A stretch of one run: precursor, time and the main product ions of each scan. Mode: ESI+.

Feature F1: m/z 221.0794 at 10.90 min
221.080 (100), 205.121 (5), 200.009 (7), 198.026 (6), 196.917 (10), 193.955 (7), 190.930 (9), 188.961 (10), 186.948 (9), 185.024 (11), 181.950 (6), 180.988 (7), 180.959 (5), 175.114 (6), 174.976 (7), 172.026 (7), 167.013 (11), 166.072 (9), 159.967 (6), 158.969 (7), 157.975 (7), 141.955 (8), 139.964 (6), 132.934 (8), 131.005 (6), 130.961 (7), 102.971 (8), 90.978 (6)

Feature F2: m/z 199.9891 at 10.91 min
190.025 (13), 178.975 (11), 178.056 (14), 176.972 (100), 164.980 (13), 159.953 (12), 158.963 (26), 155.974 (18), 153.958 (46), 152.065 (12), 151.074 (13), 148.963 (12), 146.958 (57), 135.944 (50), 131.976 (16), 129.991 (12), 128.952 (35), 128.006 (11), 126.089 (13), 124.948 (12), 117.936 (35), 112.121 (10), 107.949 (19), 106.979 (10), 97.101 (11), 90.948 (18), 88.968 (12), 84.085 (13)

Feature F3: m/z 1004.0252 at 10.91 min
945.045 (7), 944.992 (10), 943.996 (100), 899.636 (9), 856.498 (7), 837.243 (7), 798.396 (7), 731.826 (7), 702.843 (6), 700.433 (10), 698.818 (8), 690.721 (7), 657.952 (7), 614.716 (9), 549.756 (7), 549.517 (10), 483.789 (6), 434.928 (9), 399.927 (13), 395.260 (10), 385.235 (15), 381.740 (6), 379.181 (7), 358.987 (11), 265.943 (7), 115.041 (8), 83.026 (10), 82.945 (8)

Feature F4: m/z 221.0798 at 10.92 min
221.079 (100), 216.984 (6), 214.931 (11), 210.954 (6), 209.031 (4), 199.991 (2), 195.022 (5), 190.963 (7), 182.954 (5), 178.034 (7), 176.895 (5), 174.949 (5), 157.976 (4), 149.009 (7), 146.977 (4), 139.965 (5), 136.077 (6), 132.035 (4), 131.978 (4), 124.068 (5)

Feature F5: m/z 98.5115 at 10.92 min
97.008 (4), 96.009 (100), 95.031 (5), 87.004 (73)

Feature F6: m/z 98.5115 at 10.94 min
96.010 (67), 88.951 (5), 88.021 (12), 87.003 (100), 80.012 (7), 77.995 (2)

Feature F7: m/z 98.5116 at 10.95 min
96.009 (100), 90.943 (8), 88.951 (4), 88.025 (8), 87.004 (83), 86.010 (5), 77.997 (5)

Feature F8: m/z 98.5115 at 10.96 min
96.009 (100), 90.945 (11), 89.935 (5), 88.024 (10), 88.004 (13), 87.004 (81), 82.992 (4)

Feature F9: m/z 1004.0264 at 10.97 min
944.994 (28), 943.985 (100), 922.011 (12), 826.008 (9), 812.257 (6), 787.829 (7), 769.975 (7), 766.626 (9), 756.627 (9), 701.233 (12), 671.868 (7), 637.389 (6), 627.679 (7), 626.786 (6), 598.765 (6), 532.566 (6), 524.142 (9), 511.499 (11), 453.886 (6), 400.900 (8), 398.407 (10), 393.896 (7), 360.023 (6), 348.888 (9), 247.929 (7), 192.880 (7), 88.110 (12), 83.022 (5)

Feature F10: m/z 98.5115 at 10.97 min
96.069 (5), 96.008 (100), 90.948 (4), 88.022 (24), 87.003 (56), 86.002 (7), 80.010 (6), 78.004 (7)

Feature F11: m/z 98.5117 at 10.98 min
97.010 (4), 96.009 (100), 88.949 (4), 87.004 (43), 79.017 (12)

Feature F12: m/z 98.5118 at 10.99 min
96.009 (100), 95.016 (12), 90.947 (7), 88.951 (7), 87.110 (8), 87.003 (99), 77.995 (12), 77.016 (11)

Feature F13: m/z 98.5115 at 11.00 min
96.008 (100), 90.950 (8), 87.102 (5), 87.004 (77)

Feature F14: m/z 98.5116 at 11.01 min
96.008 (100), 95.012 (5), 88.022 (5), 88.002 (4), 87.045 (2), 87.004 (71)

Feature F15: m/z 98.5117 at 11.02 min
97.009 (21), 96.009 (79), 95.012 (8), 90.945 (8), 88.023 (8), 87.080 (8), 87.004 (100), 77.995 (10)

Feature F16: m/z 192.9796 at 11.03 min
192.980 (16), 175.147 (8), 170.975 (15), 169.005 (8), 168.977 (8), 168.947 (7), 164.983 (100), 164.949 (7), 158.037 (12), 156.040 (15), 152.947 (7), 151.972 (15), 150.968 (9), 149.011 (18), 148.988 (15), 146.983 (8), 136.953 (8), 135.041 (14), 132.963 (8), 130.930 (7), 128.935 (8), 125.960 (7), 118.977 (9), 116.965 (8), 114.944 (6), 112.030 (21), 108.952 (8), 90.950 (26)

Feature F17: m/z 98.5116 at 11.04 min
97.006 (14), 96.008 (100), 95.011 (20), 90.945 (9), 88.077 (12), 88.023 (17), 87.123 (8), 87.004 (86), 86.983 (5), 79.016 (9), 77.998 (12)

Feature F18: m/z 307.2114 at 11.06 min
307.215 (100), 305.208 (13), 282.895 (11), 282.047 (14), 281.889 (13), 278.872 (14), 267.006 (11), 256.064 (14), 251.932 (13), 239.107 (24), 225.107 (14), 224.004 (14), 223.121 (88), 221.165 (12), 221.098 (12), 218.867 (25), 212.955 (13), 206.102 (11), 204.940 (15), 195.027 (12), 182.943 (13), 171.016 (50), 162.927 (12), 154.072 (11), 153.003 (17), 149.007 (12), 137.011 (29), 121.014 (15)

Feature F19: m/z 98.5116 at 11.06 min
97.009 (12), 96.939 (5), 96.008 (100), 95.010 (4), 90.945 (6), 88.020 (6), 88.003 (4), 87.004 (82), 86.006 (6), 82.997 (4), 77.019 (6)

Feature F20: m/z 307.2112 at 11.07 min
307.211 (65), 289.204 (8), 288.903 (9), 287.208 (8), 266.897 (11), 264.044 (8), 259.843 (11), 259.054 (8), 248.007 (10), 241.126 (8), 239.115 (45), 234.066 (8), 230.973 (8), 224.121 (8), 224.102 (10), 223.117 (42), 221.974 (11), 207.100 (9), 188.955 (11), 173.011 (11), 171.014 (100), 156.999 (9), 155.980 (8), 155.017 (26), 137.011 (10), 136.951 (11), 109.095 (8), 75.027 (11)

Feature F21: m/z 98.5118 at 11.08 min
96.009 (100), 92.949 (4), 90.948 (3), 88.024 (17), 87.004 (68), 78.001 (7)

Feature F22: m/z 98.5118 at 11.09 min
97.010 (3), 96.078 (4), 96.010 (100), 95.986 (5), 95.012 (8), 92.946 (4), 90.944 (6), 88.022 (4), 88.007 (9), 87.003 (80)

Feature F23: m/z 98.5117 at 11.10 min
96.010 (100), 95.975 (3), 95.879 (3), 90.946 (8), 88.024 (4), 87.004 (57), 86.008 (7), 79.016 (4)

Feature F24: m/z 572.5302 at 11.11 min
536.650 (10), 535.529 (11), 528.507 (8), 527.999 (13), 527.526 (10), 527.003 (21), 526.509 (100), 526.423 (17), 497.952 (9), 495.952 (9), 477.798 (10), 471.352 (9), 454.932 (11), 396.995 (10), 395.872 (8), 374.363 (8), 361.906 (8), 344.896 (9), 321.922 (9), 289.975 (8), 276.006 (8), 258.991 (13), 255.005 (22), 246.920 (11), 229.925 (9), 202.036 (9), 167.027 (12), 162.968 (10)

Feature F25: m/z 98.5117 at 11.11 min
96.009 (77), 90.945 (9), 88.020 (6), 87.005 (100), 86.005 (4), 80.947 (4), 75.941 (4)

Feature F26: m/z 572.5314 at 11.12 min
547.528 (11), 536.015 (13), 535.489 (8), 528.496 (9), 527.026 (31), 526.672 (12), 526.513 (100), 515.976 (9), 507.500 (10), 495.339 (13), 395.795 (9), 389.991 (13), 382.806 (10), 380.936 (11), 359.847 (12), 337.098 (10), 326.982 (10), 325.079 (10), 255.896 (8), 255.047 (11), 250.917 (9), 240.951 (9), 185.013 (10), 184.982 (10), 167.027 (21), 149.016 (8), 139.979 (9), 131.000 (8)

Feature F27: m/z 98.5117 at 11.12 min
97.007 (3), 96.009 (67), 95.011 (8), 90.945 (6), 88.023 (5), 87.004 (100), 86.006 (9), 77.999 (8)

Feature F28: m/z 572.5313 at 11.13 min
565.953 (17), 553.505 (8), 543.499 (7), 528.509 (10), 527.010 (23), 526.508 (100), 520.482 (9), 504.321 (8), 503.908 (9), 498.496 (9), 483.355 (8), 443.834 (8), 438.228 (10), 421.329 (8), 402.867 (7), 365.019 (7), 311.967 (9), 282.917 (10), 247.939 (11), 243.947 (7), 187.992 (8), 183.951 (7), 171.017 (9), 167.020 (15), 149.015 (11), 116.963 (11), 112.998 (9), 112.986 (7)

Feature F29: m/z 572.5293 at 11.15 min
570.768 (11), 565.962 (15), 550.531 (11), 537.000 (12), 528.507 (13), 527.005 (43), 526.723 (14), 526.508 (100), 458.396 (13), 446.966 (10), 428.344 (11), 405.062 (10), 397.810 (10), 382.984 (10), 334.885 (10), 282.956 (11), 257.007 (11), 254.995 (10), 248.918 (10), 247.924 (11), 212.879 (17), 200.913 (10), 188.003 (16), 164.983 (12), 149.013 (19), 116.960 (14), 98.974 (11), 95.005 (10)

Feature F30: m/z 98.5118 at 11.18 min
97.006 (16), 96.009 (100), 95.012 (8), 87.089 (6), 87.003 (91), 79.017 (12), 77.999 (24)

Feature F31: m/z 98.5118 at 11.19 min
97.010 (8), 96.008 (88), 88.021 (10), 88.006 (8), 87.026 (8), 87.004 (100), 86.006 (13), 77.999 (12)

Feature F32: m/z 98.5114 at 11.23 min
97.008 (6), 96.009 (100), 90.949 (5), 88.024 (6), 87.105 (4), 87.005 (89), 77.997 (10)

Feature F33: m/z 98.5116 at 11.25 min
97.010 (4), 96.009 (100), 95.011 (5), 90.950 (3), 88.024 (4), 87.004 (95), 86.005 (4), 78.001 (12)

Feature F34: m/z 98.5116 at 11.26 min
97.009 (4), 96.008 (100), 95.012 (9), 90.964 (4), 90.946 (9), 88.951 (3), 88.024 (3), 87.003 (65), 86.000 (3)

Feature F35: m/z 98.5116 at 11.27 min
97.010 (19), 96.009 (100), 95.011 (7), 88.007 (5), 87.004 (88), 77.998 (21)

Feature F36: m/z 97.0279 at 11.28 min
97.025 (35), 95.010 (50), 87.003 (100), 77.997 (29)

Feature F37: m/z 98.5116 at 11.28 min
97.009 (4), 96.009 (100), 95.010 (17), 87.125 (5), 87.076 (2), 87.005 (69), 77.997 (11)

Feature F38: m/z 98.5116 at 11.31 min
96.009 (99), 95.010 (9), 92.984 (8), 87.004 (100)

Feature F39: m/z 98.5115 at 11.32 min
96.009 (100), 95.011 (4), 90.945 (5), 88.022 (5), 87.003 (65), 77.999 (9)

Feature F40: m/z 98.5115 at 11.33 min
96.008 (100), 95.983 (6), 95.013 (5), 90.948 (12), 88.010 (6), 87.004 (82), 86.004 (5), 77.998 (4)

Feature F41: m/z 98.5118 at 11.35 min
97.010 (3), 96.009 (100), 95.988 (5), 87.004 (90), 83.052 (3)

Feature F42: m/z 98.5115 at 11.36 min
97.011 (5), 96.009 (100), 95.012 (4), 90.947 (11), 88.023 (6), 87.005 (57), 86.098 (6)

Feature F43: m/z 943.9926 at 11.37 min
943.989 (100), 896.518 (8), 894.452 (8), 893.539 (10), 860.436 (8), 849.479 (10), 823.721 (10), 813.239 (16), 765.268 (9), 732.289 (8), 708.766 (9), 690.849 (9), 670.573 (8), 660.244 (9), 654.061 (9), 565.627 (10), 557.087 (8), 530.354 (9), 480.221 (12), 415.885 (10), 332.339 (16), 323.351 (8), 296.899 (10), 292.891 (8), 287.812 (7), 242.932 (8), 238.127 (10), 80.943 (9)

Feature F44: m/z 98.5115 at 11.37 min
96.009 (100), 95.011 (10), 90.946 (10), 88.941 (8), 88.022 (7), 88.004 (9), 87.060 (10), 87.002 (53), 86.003 (15), 77.994 (7)

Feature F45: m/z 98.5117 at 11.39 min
96.008 (100), 90.943 (7), 88.008 (7), 87.004 (60), 77.996 (5)

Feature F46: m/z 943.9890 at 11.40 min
943.989 (100), 922.021 (6), 817.364 (7), 815.844 (6), 735.669 (9), 731.113 (6), 719.043 (7), 690.030 (6), 626.459 (6), 622.112 (6), 605.008 (8), 526.689 (10), 495.912 (7), 477.273 (7), 439.716 (10), 429.945 (7), 410.794 (7), 377.039 (6), 361.319 (6), 342.796 (7), 331.012 (13), 322.875 (9), 273.907 (8), 235.133 (6), 229.012 (6), 203.055 (6), 195.095 (7), 167.938 (6)

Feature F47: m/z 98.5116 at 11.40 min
97.009 (11), 96.009 (39), 95.029 (9), 95.011 (6), 87.004 (100), 78.000 (8)

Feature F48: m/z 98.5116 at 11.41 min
96.007 (82), 90.947 (18), 87.004 (100), 86.005 (23), 77.999 (9)

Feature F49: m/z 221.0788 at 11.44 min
221.082 (100), 216.978 (5), 214.935 (6), 210.964 (7), 204.090 (8), 203.002 (7), 195.001 (7), 194.959 (6), 190.999 (4), 186.964 (8), 181.069 (7), 180.063 (11), 168.926 (8), 155.937 (5), 153.006 (8), 132.996 (9), 125.057 (5), 124.922 (6), 114.063 (5), 87.041 (10), 86.094 (7)

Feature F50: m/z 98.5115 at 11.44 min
97.007 (7), 96.008 (100), 95.010 (30), 90.994 (8), 90.947 (13), 88.068 (12), 87.004 (89), 86.006 (7), 79.020 (11), 77.998 (13)

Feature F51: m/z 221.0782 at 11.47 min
221.079 (100), 216.965 (3), 207.031 (9), 198.967 (4), 185.030 (5), 181.084 (7), 172.989 (5), 168.977 (11), 167.024 (18), 155.016 (7), 151.986 (5), 151.048 (6), 134.924 (6), 132.962 (4), 131.002 (8), 121.074 (6), 108.959 (6), 84.960 (7), 83.085 (6)

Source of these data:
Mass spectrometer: maXis 4G
Study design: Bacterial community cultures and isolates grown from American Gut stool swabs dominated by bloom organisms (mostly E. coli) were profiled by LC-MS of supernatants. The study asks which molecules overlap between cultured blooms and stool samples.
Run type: blank
Title: AMG Bloom Attack
